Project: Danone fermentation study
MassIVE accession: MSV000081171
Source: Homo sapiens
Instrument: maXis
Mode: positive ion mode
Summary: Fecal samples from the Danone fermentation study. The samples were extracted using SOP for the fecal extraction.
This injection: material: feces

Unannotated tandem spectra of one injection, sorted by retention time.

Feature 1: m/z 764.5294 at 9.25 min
{"data": [[81.0315, 4], [87.0448, 4], [99.0804, 11], [101.0719, 6], [101.0961, 4], [117.0902, 9], [157.1238, 7], [166.1280, 3], [175.1332, 5], [186.1271, 4], [233.1757, 4], [306.2067, 4], [325.2196, 5], [331.2315, 3], [364.2482, 3], [389.2548, 4], [409.2653, 3], [438.2848, 5], [447.2933, 4], [467.3079, 3], [496.3351, 3], [525.3536, 5], [563.3744, 4], [679.4603, 4], [680.4570, 4], [737.5045, 5], [757.1940, 4], [761.8549, 3], [762.1838, 3], [762.5162, 31], [762.8734, 24], [763.0103, 18], [764.5283, 100]]}

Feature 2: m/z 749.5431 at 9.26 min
{"data": [[81.0312, 22], [87.0435, 36], [99.0798, 39], [101.0955, 43], [108.0849, 66], [115.0762, 51], [117.0903, 100], [137.1057, 30], [157.1209, 35], [159.1357, 14], [166.1286, 44], [175.1340, 77], [186.1246, 39], [195.1505, 31], [206.1424, 20], [215.1452, 20], [215.1683, 14], [229.1363, 15], [233.1768, 57], [244.1644, 16], [253.8432, 15], [255.1577, 14], [279.1990, 18], [291.2148, 32], [349.2585, 19], [389.2499, 25], [398.2688, 14], [447.3003, 28], [505.3356, 25], [563.3718, 21], [564.3918, 15], [621.4203, 14], [737.4968, 21], [747.4888, 22], [747.5446, 17], [747.5718, 23]]}

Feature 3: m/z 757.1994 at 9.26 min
{"data": [[81.0307, 59], [87.0444, 54], [99.0799, 69], [101.0948, 52], [115.0743, 46], [117.0898, 100], [157.1202, 60], [159.1375, 26], [175.1344, 77], [186.1237, 35], [215.1441, 64], [233.1756, 79], [244.1697, 30], [267.1766, 72], [273.1867, 33], [305.8717, 41], [380.2458, 31], [389.2466, 57], [409.2704, 85], [438.2896, 73], [438.7911, 65], [447.2896, 44], [467.3130, 89], [467.8100, 29], [496.3369, 49], [505.3388, 72], [506.3317, 27], [525.3522, 43], [554.3760, 40], [563.3776, 52], [583.3961, 39], [583.8976, 30], [621.4196, 52], [679.4639, 39], [737.5017, 67], [738.5024, 36]]}

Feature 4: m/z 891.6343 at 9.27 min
{"data": [[81.0301, 35], [87.0446, 26], [99.0793, 15], [101.0972, 25], [115.0752, 53], [117.0894, 100], [118.0919, 19], [157.1240, 26], [175.1332, 93], [186.1214, 25], [215.1441, 49], [233.1772, 48], [244.1650, 65], [255.1516, 17], [273.1849, 30], [291.2175, 29], [302.2019, 32], [357.7677, 20], [371.2314, 19], [389.2525, 30], [447.2948, 31], [505.3345, 20], [506.3444, 16], [561.3694, 27], [563.3671, 20], [564.3829, 15], [621.4134, 43], [679.4641, 29], [680.4741, 20], [738.4952, 24], [795.5425, 29], [853.6182, 15], [887.5803, 42], [888.1002, 25], [888.5659, 16], [889.6608, 59]]}

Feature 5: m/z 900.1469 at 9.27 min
{"data": [[99.0805, 12], [115.0732, 8], [117.0906, 15], [175.1331, 15], [186.1286, 8], [233.1751, 11], [244.1600, 9], [331.2134, 9], [389.2500, 23], [448.3183, 8], [505.3382, 23], [535.2473, 9], [563.3748, 20], [605.2374, 14], [619.3937, 9], [621.4233, 34], [623.2468, 13], [624.2542, 11], [679.4579, 11], [737.5105, 21], [738.5151, 12], [796.5777, 9], [815.5594, 11], [841.5782, 8], [853.5873, 14], [895.6707, 9], [895.7206, 10], [896.6512, 9], [896.7116, 27], [897.6619, 26], [897.7277, 9], [898.1194, 9], [898.1760, 16], [900.1435, 100]]}

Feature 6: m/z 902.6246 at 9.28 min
{"data": [[87.0426, 1], [99.0801, 1], [117.0895, 3], [157.1227, 1], [175.1326, 2], [186.1231, 1], [273.1872, 2], [302.2067, 1], [313.1951, 1], [389.2531, 1], [447.2921, 2], [505.3340, 2], [563.3730, 2], [621.4147, 2], [622.4268, 1], [623.2393, 1], [679.4633, 2], [736.4984, 1], [737.5114, 1], [795.5532, 1], [853.5909, 1], [892.1445, 1], [898.6675, 2], [899.1418, 3], [899.6313, 4], [900.1461, 20], [900.6480, 21], [900.7258, 1], [902.6236, 100]]}

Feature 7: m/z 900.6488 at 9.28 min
{"data": [[81.0298, 8], [87.0448, 8], [115.0764, 7], [117.0897, 21], [133.0854, 7], [175.1317, 15], [233.1754, 11], [255.1522, 6], [273.1859, 6], [302.7058, 7], [331.2145, 8], [371.2367, 9], [387.2237, 7], [389.2476, 11], [447.2931, 18], [448.2960, 7], [505.3321, 13], [506.3439, 6], [563.3777, 23], [621.4147, 14], [623.2509, 10], [679.4604, 24], [680.4650, 8], [737.5073, 18], [777.5341, 6], [795.5338, 10], [796.5485, 9], [853.5869, 14], [854.5734, 8], [891.6324, 10], [897.6539, 21], [898.1607, 16], [898.6623, 13], [899.1331, 22], [900.6494, 100]]}

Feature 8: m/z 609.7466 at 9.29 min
{"data": [[81.0307, 3], [117.0900, 6], [175.1301, 4], [185.1170, 3], [186.1225, 4], [233.1680, 3], [244.1730, 3], [247.8309, 14], [248.1679, 3], [249.0660, 3], [267.1765, 8], [273.1852, 5], [291.2087, 3], [295.1976, 3], [306.2016, 3], [313.1994, 3], [408.7606, 3], [409.2667, 5], [447.2979, 5], [487.3225, 3], [496.3242, 3], [505.3305, 5], [561.3634, 3], [583.3865, 3], [607.4750, 3], [607.5143, 7], [609.7474, 100]]}

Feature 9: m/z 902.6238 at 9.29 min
{"data": [[81.0308, 1], [87.0430, 1], [99.0810, 1], [115.0783, 1], [117.0895, 2], [157.1213, 1], [175.1321, 2], [215.1450, 1], [331.2101, 1], [389.2592, 2], [447.2971, 1], [503.3195, 1], [505.3387, 2], [563.3800, 3], [621.4131, 2], [622.4274, 1], [623.2468, 1], [679.4562, 2], [680.4594, 1], [737.5023, 2], [738.5131, 1], [795.5428, 2], [853.5836, 1], [854.5858, 1], [891.6451, 1], [892.1448, 1], [898.6727, 1], [899.1324, 2], [899.6381, 3], [900.1472, 17], [900.6490, 19], [902.6238, 100]]}

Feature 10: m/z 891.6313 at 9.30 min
{"data": [[81.0298, 19], [99.0806, 30], [101.0942, 30], [115.0743, 17], [117.0910, 100], [157.1213, 20], [159.1362, 23], [175.1326, 73], [186.1241, 31], [215.1441, 36], [233.1744, 56], [244.1670, 56], [273.1889, 41], [302.2098, 33], [302.7060, 20], [331.2239, 25], [360.2489, 30], [389.2566, 29], [445.2719, 17], [447.2911, 34], [503.3181, 18], [505.3405, 37], [563.3757, 38], [564.3740, 20], [621.4196, 36], [622.4289, 19], [679.4644, 41], [737.5006, 30], [795.5427, 35], [796.5501, 18], [853.5856, 22], [887.6041, 25], [888.1040, 41], [888.5858, 21], [889.0991, 17], [889.6519, 31]]}

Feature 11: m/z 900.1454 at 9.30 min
{"data": [[115.0752, 7], [117.0901, 21], [118.0945, 6], [157.1199, 10], [175.1314, 24], [233.1732, 9], [273.1933, 10], [291.2161, 7], [313.1983, 6], [331.2083, 9], [389.2582, 11], [447.2925, 21], [503.3250, 8], [505.3373, 14], [561.3655, 9], [563.3762, 20], [564.3804, 6], [621.4173, 29], [622.4236, 8], [623.2519, 7], [623.4381, 6], [677.4492, 8], [679.4620, 24], [735.4886, 7], [737.5068, 16], [738.5034, 8], [795.5430, 14], [796.5470, 9], [853.5854, 6], [895.7090, 7], [896.7061, 7], [897.6647, 13], [897.7210, 6], [898.1512, 9], [898.1954, 8], [900.1489, 100]]}

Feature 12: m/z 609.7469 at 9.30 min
{"data": [[81.0306, 5], [87.0433, 4], [99.0801, 5], [117.0902, 4], [157.1048, 4], [175.1312, 4], [186.1276, 6], [215.1422, 4], [233.1723, 3], [244.1629, 2], [247.8278, 3], [267.1738, 7], [273.1855, 5], [302.2121, 3], [305.8682, 3], [313.1990, 2], [325.2261, 3], [389.2462, 5], [409.2656, 5], [437.2851, 5], [438.2884, 5], [447.2980, 3], [467.3091, 4], [496.8320, 2], [505.3304, 5], [563.3779, 5], [607.4288, 3], [609.7462, 100]]}

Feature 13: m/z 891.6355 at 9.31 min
{"data": [[87.0439, 20], [99.0795, 34], [101.0959, 30], [115.0747, 31], [117.0904, 100], [157.1021, 14], [157.1235, 29], [159.1376, 24], [175.1322, 67], [186.1227, 37], [215.1451, 38], [233.1747, 47], [244.1668, 52], [273.1870, 45], [291.2167, 13], [302.2084, 60], [302.7083, 21], [313.1984, 12], [331.2278, 29], [360.2495, 25], [360.7485, 12], [389.2538, 19], [418.2896, 16], [447.2945, 22], [505.3388, 29], [563.3782, 28], [621.4188, 29], [679.4586, 36], [737.4987, 27], [738.5122, 14], [795.5444, 19], [853.5806, 15], [887.6013, 29], [888.1040, 33], [888.6004, 22], [889.6552, 29]]}

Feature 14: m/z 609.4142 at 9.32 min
{"data": [[81.0305, 3], [87.0429, 2], [99.0802, 3], [101.0972, 2], [117.0896, 4], [157.1019, 2], [175.1309, 3], [186.1230, 4], [215.1425, 3], [228.8187, 3], [233.1757, 3], [244.1645, 3], [247.8290, 4], [267.1820, 3], [273.1874, 4], [302.2063, 2], [305.8726, 2], [331.2119, 2], [380.2469, 2], [389.2531, 2], [409.2682, 2], [447.2933, 4], [496.3282, 2], [496.8352, 2], [505.3352, 3], [563.3733, 4], [607.7654, 2], [609.4144, 100]]}

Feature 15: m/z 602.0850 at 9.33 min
{"data": [[81.0310, 50], [99.0785, 23], [117.0907, 83], [157.1029, 34], [157.1220, 40], [175.1348, 42], [186.1225, 58], [214.1416, 22], [215.1451, 42], [228.8185, 25], [233.1699, 28], [244.1653, 57], [247.8352, 57], [248.1655, 46], [267.1804, 87], [273.1824, 53], [302.2047, 36], [305.8695, 25], [306.2076, 28], [319.1858, 32], [331.2127, 28], [342.2223, 25], [365.1299, 30], [380.2430, 40], [380.7473, 35], [389.2538, 100], [409.2690, 75], [429.2772, 50], [438.2854, 35], [438.7851, 33], [447.2926, 84], [505.3340, 38], [525.3648, 23], [545.3630, 23], [563.3881, 34], [600.0513, 26]]}

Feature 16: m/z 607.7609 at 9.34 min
{"data": [[99.0764, 34], [117.0895, 57], [175.1338, 88], [186.1220, 66], [215.1462, 63], [233.1768, 42], [244.1667, 44], [247.8341, 52], [248.1618, 49], [267.1783, 83], [273.1886, 44], [286.8558, 70], [389.2490, 53], [409.2724, 67], [438.2924, 60], [438.7919, 32], [447.2915, 100], [505.3353, 88], [563.3799, 39], [604.4172, 46], [605.4291, 65]]}

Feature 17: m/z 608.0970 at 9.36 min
{"data": [[81.0313, 41], [99.0791, 59], [117.0897, 92], [175.1348, 60], [186.1229, 81], [215.1458, 44], [233.1736, 80], [244.1706, 48], [247.8242, 100], [248.1652, 57], [267.1788, 81], [273.1871, 74], [286.8554, 39], [302.2097, 73], [305.8701, 61], [313.1994, 55], [325.2177, 72], [380.2403, 37], [389.2529, 82], [447.2867, 77], [448.3002, 56], [467.3122, 39], [505.3352, 59], [525.3510, 37], [563.3759, 79], [605.3917, 54]]}

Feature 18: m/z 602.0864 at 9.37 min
{"data": [[81.0310, 63], [99.0806, 33], [115.0736, 23], [117.0909, 100], [137.1095, 23], [175.1316, 69], [186.1252, 64], [206.1371, 21], [215.1460, 61], [228.8152, 37], [233.1736, 31], [244.1655, 35], [247.8299, 67], [255.1580, 28], [267.1780, 63], [273.1849, 77], [286.8565, 24], [291.2199, 19], [313.1970, 22], [380.2468, 33], [380.7509, 23], [389.2513, 51], [409.2681, 47], [409.7717, 26], [438.2872, 39], [438.7918, 26], [447.2939, 58], [448.2924, 23], [467.3030, 29], [467.8051, 19], [496.8332, 30], [505.3362, 40], [554.3690, 29], [563.3751, 20], [599.3970, 25], [599.7331, 26]]}

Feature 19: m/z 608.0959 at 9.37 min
{"data": [[81.0311, 76], [99.0811, 61], [117.0917, 57], [186.1263, 50], [215.1463, 76], [233.1716, 30], [247.8312, 98], [248.1690, 46], [267.1775, 52], [273.1839, 44], [286.8597, 27], [302.2090, 36], [305.8705, 57], [313.1998, 31], [325.2259, 32], [331.2110, 31], [344.9012, 29], [380.2379, 28], [389.2547, 44], [409.2694, 52], [438.2918, 46], [445.2749, 49], [447.2917, 100], [448.3021, 27], [496.3340, 33], [503.3163, 37], [505.3355, 73], [525.3532, 42], [563.3710, 47], [564.3758, 28]]}

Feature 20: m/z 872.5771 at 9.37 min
{"data": [[81.0303, 5], [87.0430, 14], [99.0818, 5], [157.1255, 2], [175.1332, 2], [200.1209, 3], [203.1296, 4], [207.1237, 4], [258.1709, 2], [280.2612, 3], [309.2838, 4], [316.2186, 2], [319.2254, 2], [337.0981, 2], [341.1931, 3], [475.3000, 2], [591.3616, 2], [621.4490, 2], [692.6537, 4], [693.6499, 2], [710.6670, 12], [711.6719, 6], [762.5124, 2], [820.5775, 3], [826.5726, 2], [849.5757, 11], [850.0845, 7], [850.5760, 7], [851.5715, 3], [868.6240, 3], [869.1384, 2], [869.6240, 3], [869.9892, 2], [870.1008, 26], [870.5953, 24], [872.5811, 100]]}

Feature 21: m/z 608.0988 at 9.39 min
{"data": [[81.0295, 21], [99.0797, 27], [115.0763, 24], [117.0904, 100], [157.1218, 39], [175.1363, 26], [186.1278, 47], [215.1389, 26], [233.1778, 28], [244.1648, 53], [247.8311, 50], [267.1771, 63], [273.1857, 44], [286.8591, 24], [302.7118, 31], [305.8786, 59], [331.2209, 40], [371.2449, 25], [380.2470, 41], [389.2521, 44], [438.2901, 54], [447.2896, 56], [467.3097, 22], [505.3403, 51], [563.3740, 52], [604.4000, 22], [605.3882, 23]]}

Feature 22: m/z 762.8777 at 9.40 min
{"data": [[87.0431, 22], [99.0813, 30], [101.0715, 35], [101.0959, 25], [117.0907, 42], [157.1204, 19], [175.1335, 56], [228.8163, 19], [233.1691, 34], [305.8726, 26], [389.2542, 29], [409.2688, 23], [438.2856, 21], [438.7917, 23], [447.2916, 38], [467.3079, 24], [496.8292, 18], [505.3292, 18], [525.3614, 29], [525.8625, 24], [563.3771, 20], [583.3961, 24], [621.4175, 41], [622.4318, 29], [679.4649, 45], [737.5067, 45], [738.4961, 18], [761.2322, 19], [762.8800, 100]]}

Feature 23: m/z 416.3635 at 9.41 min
{"data": [[109.0991, 4], [150.0674, 8], [151.0755, 90], [152.0559, 4], [152.0824, 14], [163.0785, 4], [177.0887, 4], [177.1274, 4], [191.1087, 12], [205.1250, 6], [283.3076, 4], [414.2765, 4], [414.3170, 9], [416.3645, 100]]}

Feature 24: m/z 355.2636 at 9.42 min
{"data": [[100.0737, 52], [101.0583, 50], [117.0708, 48], [119.0813, 54], [133.0831, 46], [135.1188, 48], [135.9527, 40], [144.0875, 58], [155.1036, 42], [158.1039, 44], [159.1174, 35], [167.1082, 38], [169.0969, 100], [173.1246, 44], [175.1355, 46], [181.1218, 42], [185.1221, 52], [187.1434, 48], [198.1349, 40], [199.1466, 56], [208.1446, 40], [210.1230, 62], [227.1733, 42], [233.1580, 54], [235.1618, 54], [243.1714, 44], [249.0638, 38], [254.2983, 50], [260.1667, 69], [281.1172, 65], [287.2048, 54], [310.3028, 44], [315.2021, 60], [327.2168, 44], [337.2443, 73], [353.2823, 67]]}

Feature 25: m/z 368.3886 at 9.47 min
{"data": [[88.0761, 3], [107.0848, 2], [163.0790, 2], [244.0194, 2], [365.1300, 4], [366.1388, 45], [368.3903, 100]]}

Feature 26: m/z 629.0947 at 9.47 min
{"data": [[81.0317, 7], [99.0841, 4], [115.0759, 4], [117.0904, 6], [175.1314, 4], [186.1236, 5], [227.8157, 3], [244.1632, 3], [247.1655, 4], [247.8236, 4], [255.1510, 3], [273.1906, 3], [305.8734, 3], [331.2013, 4], [344.9066, 4], [389.2506, 5], [437.2835, 3], [438.2872, 3], [466.3005, 4], [496.3318, 3], [505.3461, 4], [563.3803, 4], [621.4195, 5], [621.8038, 3], [622.1044, 5], [626.7914, 4], [627.4152, 4], [627.4636, 6], [627.5068, 4], [629.0956, 100]]}

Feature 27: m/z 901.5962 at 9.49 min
{"data": [[81.0311, 2], [87.0440, 16], [117.0880, 2], [175.1269, 3], [200.1221, 2], [203.1262, 3], [233.1768, 3], [261.1645, 2], [313.2009, 4], [359.2125, 2], [389.2531, 2], [447.2888, 2], [505.3547, 2], [553.2204, 5], [563.3782, 2], [621.4167, 2], [631.3976, 2], [649.4091, 2], [679.4802, 2], [737.4959, 3], [805.5293, 2], [850.0803, 2], [878.5917, 5], [879.0881, 8], [879.5982, 4], [880.0925, 2], [897.6399, 2], [898.6440, 3], [898.9696, 3], [899.0306, 2], [899.1186, 27], [899.2775, 2], [899.5344, 2], [899.6252, 24], [900.0449, 2], [901.5977, 100]]}

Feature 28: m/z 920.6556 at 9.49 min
{"data": [[81.0316, 20], [99.0802, 31], [101.0953, 40], [115.0764, 41], [117.0904, 90], [157.1217, 36], [175.1330, 76], [186.1203, 21], [215.1437, 28], [233.1754, 58], [244.1652, 51], [273.1848, 43], [302.2044, 45], [302.7106, 28], [331.2281, 35], [349.2566, 19], [360.2508, 33], [389.2526, 31], [447.2882, 35], [505.3405, 32], [561.3621, 22], [563.3764, 26], [565.9623, 25], [621.4200, 45], [677.9695, 34], [679.4679, 31], [737.4976, 40], [738.5012, 23], [789.9901, 30], [795.5396, 39], [853.5955, 26], [854.5807, 20], [916.6271, 87], [917.1296, 100], [917.6287, 48], [918.1285, 35]]}

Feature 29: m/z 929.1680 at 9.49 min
{"data": [[99.0786, 14], [115.0744, 12], [117.0911, 34], [157.1210, 14], [175.1330, 37], [215.1543, 8], [244.1668, 9], [291.2159, 10], [313.1988, 11], [331.2174, 13], [360.2491, 11], [371.2461, 9], [389.2523, 21], [447.2906, 22], [503.3178, 8], [505.3301, 22], [563.3795, 18], [621.4210, 37], [622.4225, 11], [677.4490, 15], [679.4634, 21], [737.5018, 31], [795.5458, 36], [796.5474, 13], [853.5815, 15], [911.6372, 15], [925.6128, 8], [925.6826, 12], [926.6968, 16], [927.1786, 10], [927.6308, 10], [929.1724, 100]]}

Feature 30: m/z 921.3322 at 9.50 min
{"data": [[99.1002, 34], [101.1136, 21], [115.0960, 26], [117.1127, 100], [157.1527, 23], [159.1654, 18], [175.1663, 46], [186.1589, 23], [215.1831, 41], [233.2190, 40], [234.2247, 15], [244.2122, 72], [273.2379, 44], [273.7393, 16], [293.2564, 17], [302.2617, 39], [321.9877, 15], [331.2926, 36], [389.3246, 20], [418.3695, 19], [447.3782, 24], [505.4292, 25], [563.4874, 26], [621.5402, 25], [679.5945, 33], [680.5809, 16], [737.6472, 18], [738.6440, 17], [790.1371, 28], [795.6934, 31], [853.7456, 24], [911.7983, 20], [916.7949, 30], [917.3016, 80], [917.8042, 51], [918.3073, 17]]}

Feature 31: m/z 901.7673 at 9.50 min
{"data": [[87.0603, 16], [99.0974, 2], [101.1137, 3], [117.1115, 2], [139.0996, 2], [175.1676, 1], [195.1369, 1], [200.1578, 2], [203.1646, 2], [229.1866, 3], [233.2193, 2], [255.2022, 1], [261.2150, 1], [337.1685, 2], [389.3248, 2], [417.3290, 2], [503.4131, 2], [545.4585, 1], [553.3232, 5], [679.5843, 2], [707.5889, 2], [737.6160, 2], [849.7432, 3], [850.2334, 2], [853.7650, 2], [878.7656, 8], [879.2634, 6], [879.7735, 6], [880.2604, 4], [897.8492, 2], [899.1762, 2], [899.2926, 23], [899.4059, 2], [899.7985, 27], [899.8920, 2], [901.7719, 100]]}

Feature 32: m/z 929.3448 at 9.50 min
{"data": [[87.0592, 12], [99.1006, 8], [115.0957, 10], [117.1146, 16], [175.1635, 24], [233.2190, 8], [244.2117, 13], [255.2036, 7], [313.2531, 13], [331.2746, 11], [371.3130, 11], [387.3031, 9], [389.3227, 19], [445.3481, 8], [447.3787, 25], [448.3773, 9], [505.4296, 19], [506.4413, 8], [563.4920, 27], [621.5381, 29], [622.5356, 11], [677.5628, 7], [679.5886, 41], [680.5875, 14], [737.6404, 33], [738.6489, 11], [795.6979, 29], [796.7066, 9], [853.7582, 30], [911.7997, 12], [912.8106, 13], [926.8723, 24], [927.3688, 21], [929.3417, 100]]}

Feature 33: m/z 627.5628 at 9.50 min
{"data": [[81.0456, 44], [87.0606, 60], [99.0984, 59], [101.1151, 44], [117.1108, 100], [244.2134, 97], [248.2152, 41], [267.2279, 57], [273.7379, 44], [291.2752, 47], [302.2675, 31], [305.9310, 61], [329.2543, 37], [350.2874, 35], [351.2936, 35], [380.3148, 34], [389.3281, 54], [409.3378, 33], [438.3692, 56], [447.3737, 56], [466.3876, 37], [467.3988, 32], [467.8873, 44], [503.4165, 35], [505.4272, 39], [563.4774, 63], [619.5198, 34], [621.5374, 87], [622.5388, 43], [625.6180, 52], [627.5636, 91]]}

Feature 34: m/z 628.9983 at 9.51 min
{"data": [[81.0620, 2], [99.1194, 2], [101.1346, 2], [117.1361, 5], [157.1833, 3], [175.1976, 2], [186.1961, 3], [215.2251, 2], [233.2627, 3], [244.2561, 2], [247.9228, 6], [267.2805, 4], [273.2891, 4], [286.9671, 2], [302.3204, 2], [305.9870, 2], [313.3172, 2], [325.3416, 4], [380.3928, 2], [389.3966, 3], [409.4213, 3], [447.4604, 2], [487.5109, 2], [496.5181, 2], [503.5038, 2], [505.5206, 2], [563.5887, 3], [621.6562, 3], [625.7502, 2], [626.6668, 2], [626.7420, 2], [627.3519, 2], [628.9996, 100]]}

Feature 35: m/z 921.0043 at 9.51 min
{"data": [[87.0764, 35], [99.1181, 35], [101.1343, 35], [115.1185, 42], [117.1349, 93], [157.1822, 50], [175.1991, 97], [186.1940, 30], [215.2273, 44], [233.2632, 41], [244.2607, 56], [273.2899, 51], [302.3254, 40], [313.3172, 22], [331.3544, 34], [331.8543, 20], [360.3846, 22], [389.3952, 36], [447.4632, 43], [505.5303, 30], [563.5967, 31], [621.6550, 33], [679.7223, 39], [680.7215, 24], [737.7805, 50], [793.8341, 17], [795.8424, 33], [796.8535, 19], [853.9161, 18], [854.9173, 20], [911.9715, 19], [916.9734, 88], [917.4721, 100], [917.9738, 84], [918.4738, 18], [918.9747, 19]]}

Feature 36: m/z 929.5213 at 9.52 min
{"data": [[87.0756, 6], [99.1194, 12], [117.1354, 19], [157.1800, 9], [175.1977, 21], [215.2233, 7], [233.2595, 8], [291.3316, 6], [371.3792, 7], [387.3788, 7], [389.3989, 15], [445.4460, 5], [447.4638, 17], [448.4634, 6], [505.5307, 21], [561.5710, 6], [563.5894, 21], [564.5894, 8], [619.6304, 6], [621.6535, 24], [622.6560, 10], [679.7145, 27], [680.7194, 10], [737.7794, 30], [738.7949, 11], [793.8235, 6], [795.8416, 28], [796.8506, 8], [853.9070, 15], [854.9189, 9], [911.9724, 9], [912.9664, 6], [921.0032, 5], [927.0437, 11], [927.5476, 6], [929.5215, 100]]}

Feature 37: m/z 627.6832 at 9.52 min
{"data": [[81.0619, 63], [99.1177, 65], [101.1361, 29], [117.1357, 100], [157.1639, 38], [175.2026, 60], [186.1959, 58], [215.2266, 63], [228.9027, 37], [233.2617, 37], [247.9227, 40], [248.2612, 66], [267.2788, 33], [273.2928, 45], [273.7926, 27], [302.3210, 47], [305.9885, 42], [331.3375, 29], [345.0316, 27], [371.3819, 26], [389.3995, 66], [438.9688, 27], [447.4622, 80], [448.4572, 26], [467.4879, 31], [505.5222, 31], [563.5921, 39], [564.5990, 31], [621.6533, 47], [625.7367, 29]]}

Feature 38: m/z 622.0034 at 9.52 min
{"data": [[81.0613, 74], [99.1181, 40], [108.1278, 22], [117.1347, 98], [157.1805, 33], [175.2017, 75], [186.1974, 25], [215.2285, 64], [233.2626, 32], [244.2564, 27], [247.9236, 43], [248.2596, 31], [267.2784, 37], [273.2923, 57], [302.3221, 22], [313.3192, 30], [331.3522, 27], [351.8602, 21], [371.3846, 32], [380.3919, 27], [389.4012, 66], [409.4227, 54], [409.9225, 28], [429.4487, 26], [438.4530, 59], [438.9671, 24], [445.4557, 27], [447.4592, 72], [467.9890, 23], [503.5086, 20], [505.5274, 29], [618.9812, 60], [619.3137, 89], [619.6019, 100], [619.6677, 69], [619.7697, 22]]}

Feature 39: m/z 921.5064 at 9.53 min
{"data": [[99.1173, 49], [101.1341, 45], [115.1196, 42], [117.1355, 100], [157.1815, 40], [159.1978, 23], [175.1999, 80], [186.1953, 57], [215.2259, 51], [233.2632, 61], [244.2581, 51], [264.2848, 22], [273.2911, 69], [273.7933, 22], [291.3268, 26], [302.3232, 49], [331.3524, 42], [360.3849, 24], [389.3997, 27], [389.9215, 17], [418.4508, 19], [447.4630, 26], [505.5327, 36], [534.5796, 19], [563.5886, 25], [621.6559, 35], [679.7186, 33], [735.7675, 17], [737.7817, 40], [795.8462, 27], [853.9131, 32], [911.9771, 27], [916.9734, 40], [917.4734, 85], [917.9733, 74], [918.4698, 20]]}

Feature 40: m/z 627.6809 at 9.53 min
{"data": [[81.0619, 59], [87.0772, 25], [175.1987, 100], [186.1948, 43], [215.2258, 39], [233.2618, 28], [244.2641, 41], [244.7617, 28], [247.9225, 66], [286.9666, 34], [305.9879, 69], [306.3275, 26], [325.3478, 43], [325.6673, 25], [331.3323, 33], [380.3887, 33], [389.3969, 63], [390.4039, 26], [409.4231, 33], [409.9277, 32], [438.4601, 44], [445.4453, 27], [447.4618, 60], [505.5246, 65], [506.5274, 23], [563.5961, 30], [621.6537, 63], [622.6520, 24], [625.7330, 38], [627.6834, 34]]}
